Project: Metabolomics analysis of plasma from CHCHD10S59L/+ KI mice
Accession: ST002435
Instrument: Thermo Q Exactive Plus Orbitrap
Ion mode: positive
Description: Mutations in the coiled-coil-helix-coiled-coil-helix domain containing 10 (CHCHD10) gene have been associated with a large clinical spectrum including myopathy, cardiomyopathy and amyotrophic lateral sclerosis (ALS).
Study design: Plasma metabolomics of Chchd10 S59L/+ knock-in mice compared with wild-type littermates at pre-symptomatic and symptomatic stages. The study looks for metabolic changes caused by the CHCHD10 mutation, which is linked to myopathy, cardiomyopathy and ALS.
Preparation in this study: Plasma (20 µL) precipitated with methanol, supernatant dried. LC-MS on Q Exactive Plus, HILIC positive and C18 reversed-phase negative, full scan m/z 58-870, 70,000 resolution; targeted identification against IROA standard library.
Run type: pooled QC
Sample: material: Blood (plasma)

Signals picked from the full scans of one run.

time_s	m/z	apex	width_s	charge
228	256.092	7.9e6	17	1
229	311.197	3.6e6	9	-
229	254.095	2.5e7	16	1
231	446.248	2.9e7	23	1
241	239.176	4.0e6	15	-
243	359.143	5.8e6	15	1
243	402.214	3.9e6	6	-
252	256.092	4.2e6	12	1
254	254.095	1.3e7	13	1
255	130.050	3.1e6	7	-
256	189.087	8.8e6	6	-
279	126.022	1.5e8	12	1
281	251.037	6.5e6	10	-
281	108.012	4.7e6	12	1
281	162.076	4.2e6	10	1
287	426.359	6.5e6	10	1
292	130.098	9.8e6	11	1
292	70.066	4.3e6	12	1
296	373.205	7.3e6	12	1
297	302.197	3.5e7	8	1
300	192.160	4.1e7	9	1
300	400.343	6.9e6	11	-
304	74.097	1.5e7	10	1
308	158.154	9.5e6	9	-
311	321.128	4.8e6	20	-
316	192.160	1.8e7	7	1
319	102.128	3.7e6	7	-
325	146.093	1.4e7	7	1
340	167.093	5.7e6	5	1
349	130.087	8.2e6	172	-
355	146.060	1.0e7	4	1
355	118.066	6.5e6	4	1
355	188.071	1.4e8	4	1
355	205.098	7.2e7	4	1
355	144.081	4.8e6	4	1
356	321.128	1.9e7	4	1
356	159.092	5.0e6	4	-
356	364.122	4.3e6	1	1
356	227.080	3.6e6	1	1
358	249.062	1.1e7	3	1
360	248.126	3.9e6	5	1
362	202.180	3.1e7	3	1
365	499.906	4.0e6	11	1
365	172.095	3.7e6	14	-
365	90.977	1.3e8	12	1
365	635.881	3.5e6	10	-
365	804.848	5.0e6	11	1
366	226.952	3.4e8	12	1
366	158.964	1.2e8	12	1
366	430.915	8.8e7	11	1
366	362.927	7.1e7	11	1
366	498.902	5.2e7	11	-
366	566.890	4.1e7	11	1
366	634.878	3.2e7	11	-
366	702.866	2.5e7	11	1
366	770.854	2.2e7	11	-
366	294.940	1.5e7	12	1
366	838.842	8.1e6	11	-
366	200.090	4.9e6	13	1
366	736.860	3.6e6	10	1
369	146.081	3.2e6	5	-
376	210.051	2.7e7	8	1
376	346.026	7.5e6	8	1
377	120.081	3.6e7	7	1
377	166.087	3.5e7	7	1
377	103.055	4.6e6	7	1
381	122.097	5.6e6	10	1
382	167.093	6.0e6	2	1
383	202.180	2.7e8	2	1
383	102.092	4.1e6	2	1
392	176.066	1.4e7	9	1
392	132.102	7.3e7	8	1
392	86.097	4.9e7	8	-
394	185.165	3.5e6	3	1
399	226.046	5.0e6	5	1
400	136.076	5.1e6	6	-
400	182.082	1.2e7	7	1
400	165.055	4.3e6	7	1
402	257.993	4.0e6	5	1
404	274.874	3.9e6	15	1
405	122.925	1.2e8	10	1
406	206.886	7.2e7	9	1
406	292.846	2.2e7	9	-
406	458.771	2.0e7	8	1
406	626.694	6.7e6	8	1
406	542.732	2.5e7	8	1
406	710.656	4.4e6	8	1
406	794.618	3.6e6	8	-
406	290.848	7.3e7	9	-
406	460.769	8.9e6	8	-
406	374.810	6.2e6	8	-
413	114.032	5.2e6	7	1
414	834.603	2.2e7	3	1
415	832.589	7.6e6	4	1
415	225.971	4.1e6	7	1
415	76.077	5.0e7	8	1
416	151.144	2.0e7	6	1
416	848.560	9.4e6	5	1
417	810.603	7.5e7	4	1
417	150.059	9.8e6	6	1
418	809.590	1.3e7	6	-
419	806.572	1.4e8	3	1
419	844.528	1.5e7	4	1
420	796.587	3.4e6	3	1
420	804.556	3.9e6	6	1
422	820.528	2.7e7	5	1
422	782.572	1.8e8	4	1
422	812.618	3.0e7	5	1
422	768.593	3.8e6	4	1
423	780.557	1.5e7	5	1
424	824.559	2.2e7	6	-
426	800.619	8.6e6	5	1
426	822.541	8.7e6	8	1
426	825.562	1.1e7	6	1
427	784.587	1.3e8	7	1
427	786.603	3.7e8	6	1
428	98.985	3.2e6	4	-
430	756.557	1.6e7	7	-
430	772.588	1.5e7	4	1
431	798.541	1.4e7	5	1
431	760.585	3.0e8	5	1
432	125.000	5.6e6	7	-
433	758.572	7.2e8	5	1
433	184.074	1.9e7	8	1
433	98.985	4.0e6	3	-
433	796.527	3.0e7	6	1
433	780.554	6.5e6	6	1
433	757.560	7.5e6	7	-
434	746.608	4.0e6	4	1
434	746.571	4.8e6	3	1
435	146.081	7.2e6	36	-
435	802.596	6.0e6	10	1
435	744.556	4.8e6	3	1
436	816.577	2.8e7	5	1
436	732.556	1.8e7	4	1
437	800.582	2.5e7	5	1
437	814.562	8.5e6	6	1
437	798.568	8.4e6	5	1
438	734.571	3.1e7	4	1
442	788.546	5.5e7	5	1
442	772.551	4.4e7	4	1
442	826.502	6.5e6	6	1
442	810.503	4.4e6	5	1
443	150.113	1.8e7	7	1
445	378.782	4.1e6	6	-
447	246.171	4.6e6	6	1
449	120.102	9.7e6	8	-
449	818.593	1.3e7	8	1
450	102.092	3.8e6	7	-
453	72.082	6.5e7	7	1
453	118.087	6.5e7	7	1
455	828.515	5.4e6	6	1
456	790.562	3.8e7	7	1
456	812.545	3.8e6	7	1
462	159.077	4.6e6	9	-
476	678.472	1.5e7	6	1
476	680.452	3.4e6	5	1
477	676.457	5.6e6	6	1
480	232.155	5.5e7	4	1
484	104.108	1.1e9	8	1
485	105.105	4.0e6	8	1
486	60.082	4.8e6	8	-
486	104.119	6.9e6	7	1
487	104.136	3.1e6	3	-
488	650.441	2.5e7	5	1
488	664.457	3.7e6	6	1
489	662.441	3.6e6	6	1
495	186.088	9.9e6	5	1
500	666.436	1.1e7	5	1
501	813.687	6.6e6	5	1
501	811.672	5.1e6	5	1
501	636.425	1.3e7	5	1
502	74.097	3.5e6	9	-
508	660.425	3.3e6	5	1
509	160.133	3.2e8	6	1
511	74.061	7.4e6	6	-
511	120.066	1.8e7	6	1
511	102.056	6.3e6	5	1
511	758.572	3.2e6	2	1
514	676.421	5.6e6	6	1
514	137.071	3.7e7	6	1
517	646.410	3.3e6	6	1
521	130.087	1.9e7	6	1
523	218.139	5.7e7	5	1
524	620.394	3.4e6	5	-
527	703.577	2.9e7	4	1
528	638.404	6.1e6	4	1
530	701.561	9.1e6	4	1
531	622.410	1.8e7	5	1
531	689.562	3.6e6	4	1
531	90.056	2.3e7	5	1
532	606.378	8.0e6	5	1
535	116.071	2.8e8	5	1
535	70.066	5.4e7	5	1
536	620.395	4.7e6	5	1
536	650.405	3.4e6	5	1
539	106.050	9.0e6	5	1
539	610.373	1.4e7	4	1
542	638.441	3.5e6	4	1
543	624.389	4.1e6	4	1
544	594.378	2.5e7	5	1
544	157.098	3.5e6	5	1
547	132.066	1.2e7	5	1
548	575.418	3.2e6	5	1
549	190.083	4.3e6	4	1
553	118.087	3.8e7	5	1
553	72.082	4.6e6	5	1
554	596.357	1.4e7	3	1
556	568.341	1.1e7	4	1
558	148.061	1.8e7	4	1
558	130.050	4.6e6	4	1
559	544.341	2.4e7	4	1
562	524.372	1.4e8	4	1
562	546.356	7.9e6	4	1
562	562.328	4.6e6	3	1
562	184.074	5.1e6	6	1
565	522.357	6.6e7	4	1
566	90.056	9.9e6	4	1
568	145.050	3.5e6	2	-
568	146.118	5.5e7	5	1
568	552.403	1.2e7	4	1
568	510.357	3.9e6	5	1
570	85.029	8.9e6	4	1
570	204.123	1.1e9	5	1
570	145.050	5.7e6	3	1
570	407.240	4.9e6	3	1
570	144.102	3.3e6	3	-
570	146.081	5.0e6	88	-
572	520.341	1.2e8	4	1
572	133.061	4.6e6	6	1
572	430.127	5.6e6	4	1
573	550.388	1.7e7	4	1
573	146.081	5.9e6	7	-
574	538.388	1.4e7	4	1
575	568.341	8.9e7	4	1
575	184.073	1.0e7	5	-
575	534.297	4.8e6	4	1
575	518.323	4.2e6	4	1
575	496.341	2.9e8	4	1
576	627.411	1.1e7	3	1
578	263.147	6.9e6	3	1
578	132.077	3.2e8	4	1
578	90.056	6.8e6	5	-
578	675.411	6.8e6	3	-
578	548.373	4.9e6	4	1
578	133.074	3.5e6	4	-
578	114.067	3.7e6	3	-
579	544.341	1.1e8	4	1
579	655.442	3.5e7	3	1
579	562.328	6.9e6	5	-
579	114.067	4.0e6	2	1
580	524.372	5.9e8	4	1
581	592.347	3.1e6	3	1
581	494.325	5.6e6	5	-
581	535.357	4.1e6	3	2
582	546.356	2.7e7	4	1
582	104.108	1.2e7	6	1
583	151.036	1.5e7	7	1
583	104.071	1.2e7	3	1
584	522.356	4.0e8	4	1
584	533.341	4.1e6	4	2
585	524.362	1.7e7	2	1
585	542.324	1.2e7	7	1
586	560.313	8.4e6	5	-
586	510.357	3.2e7	3	1
587	118.087	4.5e6	5	-
588	315.116	3.1e6	4	1
589	130.050	8.2e7	5	1
589	84.045	1.3e7	4	1
589	148.080	8.2e6	5	1
589	101.072	3.5e6	4	1
589	147.077	1.4e8	5	1
589	558.297	1.1e7	4	1
590	531.325	5.4e6	3	2
590	104.107	4.2e6	1	-
590	520.340	5.7e8	4	1
591	508.341	4.6e6	4	1
591	519.326	6.0e6	4	2
592	146.081	5.5e6	15	-
592	184.074	8.3e6	5	-
593	150.113	5.0e6	2	-
593	496.341	1.5e9	4	1
593	507.325	8.2e6	5	2
593	754.993	4.9e6	3	2
593	564.316	3.4e6	5	1
593	478.329	3.3e6	4	-
595	534.297	9.8e6	6	1
595	104.108	8.7e6	7	-
595	146.081	5.4e6	18	-
596	518.324	1.1e7	7	-
597	116.071	3.4e6	13	-
597	494.325	6.2e7	5	1
597	510.393	4.0e6	4	1
599	262.165	6.0e6	4	-
599	482.325	1.3e7	3	1
601	508.377	6.5e6	4	1
604	132.077	6.3e6	6	-
606	534.320	3.3e6	5	1
606	164.117	7.5e6	4	-
607	468.310	9.6e6	3	1
607	163.110	4.4e6	4	-
607	162.113	1.2e9	4	1
607	102.092	4.4e6	3	1
608	58.066	6.4e6	3	-
608	104.108	9.5e6	1	-
608	204.124	5.5e6	1	-
608	118.052	3.2e6	2	-
609	279.192	2.3e7	4	1
610	482.362	8.9e6	4	1
610	275.197	6.9e6	4	1
610	118.087	1.3e9	5	1
610	158.118	1.1e8	5	1
610	138.055	8.0e7	5	1
610	235.166	4.7e7	3	1
610	257.148	1.3e7	5	1
610	156.042	8.7e6	6	-
610	58.066	6.7e6	2	-
610	140.068	6.5e6	6	1
610	119.084	4.8e6	5	1
612	550.315	6.3e6	4	1
612	118.101	3.9e6	3	-
616	536.336	1.2e7	6	1
616	248.150	8.5e6	5	1
616	512.336	3.5e6	4	1
619	267.664	3.4e6	4	2
619	534.320	3.1e7	5	1
620	141.066	3.2e6	4	1
621	104.108	7.8e6	1	1
622	166.084	3.9e6	4	1
622	144.102	4.9e8	5	1
623	104.108	7.3e6	2	-
623	132.077	5.5e6	2	1
623	204.124	4.2e6	2	1
624	198.088	3.1e6	4	1
626	550.315	6.3e7	4	1
627	132.102	4.5e6	6	1
628	510.320	3.6e6	9	-
630	175.108	1.0e7	5	1
631	161.092	7.4e6	4	1
635	550.315	1.3e7	4	1
641	173.092	3.3e7	4	1
641	145.097	8.6e6	4	1
643	104.108	6.2e6	1	1
643	132.077	6.0e6	8	1
643	204.124	4.5e6	1	1
643	138.055	1.0e7	4	1
643	179.005	7.9e6	5	1
643	166.087	3.4e6	4	1
646	176.103	3.1e7	5	1
646	159.077	2.9e7	5	1
646	552.331	2.7e7	6	1
646	198.085	4.9e6	5	1
646	214.059	4.2e6	4	1
646	143.082	3.9e6	4	1
660	255.038	1.3e7	3	1
660	229.155	3.8e6	42	1
661	239.064	1.2e7	3	1
661	276.102	8.1e6	5	1
661	171.077	5.5e6	5	1
661	102.056	5.0e6	5	1
661	143.082	4.9e6	5	1
661	217.082	2.1e8	5	1
661	189.087	5.4e7	5	1
662	149.027	4.5e6	5	1
662	166.054	3.1e7	5	-
662	562.086	4.5e6	5	1
664	347.016	5.5e6	9	-
665	302.020	5.9e6	9	-
665	346.010	4.4e7	10	-
675	148.043	7.1e6	4	1
680	309.193	3.7e6	5	1
685	144.102	7.1e6	4	1
686	132.102	4.1e6	5	1
687	235.093	3.2e6	6	-
687	293.099	6.2e7	5	1
687	229.119	4.1e6	6	1
700	442.221	3.1e6	4	1
711	412.211	4.6e6	5	1
717	424.211	3.6e6	4	1
720	412.211	3.3e7	5	1
722	476.797	3.8e7	4	2
722	428.206	6.5e6	4	1
728	475.789	7.2e6	6	2
736	462.782	7.1e7	4	2
746	148.043	3.9e6	4	1
747	398.195	7.5e6	5	1
749	455.774	5.0e6	6	1
757	448.766	7.3e6	12	2
757	427.742	6.1e6	10	2
768	434.750	9.4e6	14	2
772	427.742	7.2e6	7	2
783	157.170	1.2e7	5	1
789	112.087	7.2e6	6	1
808	156.077	3.5e7	11	1
808	110.072	1.4e7	11	1
815	175.119	1.3e8	5	1
818	349.019	7.5e6	6	1
840	293.099	3.0e7	2	1
840	315.081	3.6e6	2	1
850	185.056	3.6e6	5	1
